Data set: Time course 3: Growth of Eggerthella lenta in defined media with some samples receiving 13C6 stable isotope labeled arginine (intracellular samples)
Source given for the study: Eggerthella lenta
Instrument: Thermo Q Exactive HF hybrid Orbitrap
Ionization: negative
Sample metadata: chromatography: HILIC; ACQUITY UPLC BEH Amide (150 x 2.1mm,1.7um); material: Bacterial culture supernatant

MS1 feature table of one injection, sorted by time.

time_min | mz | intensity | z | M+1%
7.60 | 218.963 | 4.4e4 | - | -
7.60 | 264.028 | 2.2e4 | - | -
7.61 | 332.016 | 2.5e4 | - | -
7.61 | 236.002 | 2.0e4 | - | -
7.61 | 279.992 | 1.8e4 | - | -
7.61 | 186.888 | 1.7e4 | - | -
7.61 | 400.003 | 1.6e4 | - | -
7.62 | 383.123 | 8.5e4 | - | -
7.62 | 187.889 | 2.5e4 | - | -
7.62 | 284.086 | 1.7e4 | - | -
7.62 | 192.890 | 1.5e4 | - | -
7.63 | 316.042 | 1.9e5 | 1 | 13
7.63 | 384.029 | 7.2e4 | 1 | 16
7.63 | 270.036 | 1.8e4 | - | -
7.64 | 452.017 | 6.8e4 | 1 | 18
7.64 | 520.004 | 4.9e4 | 1 | 16
7.64 | 587.992 | 2.8e4 | - | -
7.64 | 442.068 | 2.2e4 | - | -
7.64 | 406.011 | 1.4e4 | - | -
7.66 | 180.067 | 4.0e4 | - | -
7.66 | 655.980 | 2.6e4 | - | -
7.66 | 723.966 | 2.5e4 | - | -
7.66 | 791.955 | 1.5e4 | - | -
7.67 | 588.898 | 1.6e5 | 1 | 10
7.67 | 656.886 | 7.3e4 | - | -
7.67 | 724.874 | 4.6e4 | - | -
7.67 | 145.931 | 4.2e4 | - | -
7.67 | 173.007 | 4.2e4 | - | -
7.67 | 374.987 | 3.8e4 | - | -
7.67 | 328.982 | 3.7e4 | - | -
7.67 | 258.998 | 2.7e4 | - | -
7.67 | 396.969 | 1.5e4 | - | -
7.68 | 130.051 | 1.9e5 | - | -
7.68 | 307.000 | 1.6e5 | 1 | 12
7.68 | 216.997 | 7.7e4 | 1 | 16
7.68 | 153.996 | 4.2e4 | - | -
7.68 | 214.003 | 4.1e4 | - | -
7.68 | 144.956 | 3.9e4 | - | -
7.68 | 444.045 | 3.1e4 | - | -
7.68 | 283.985 | 3.1e4 | - | -
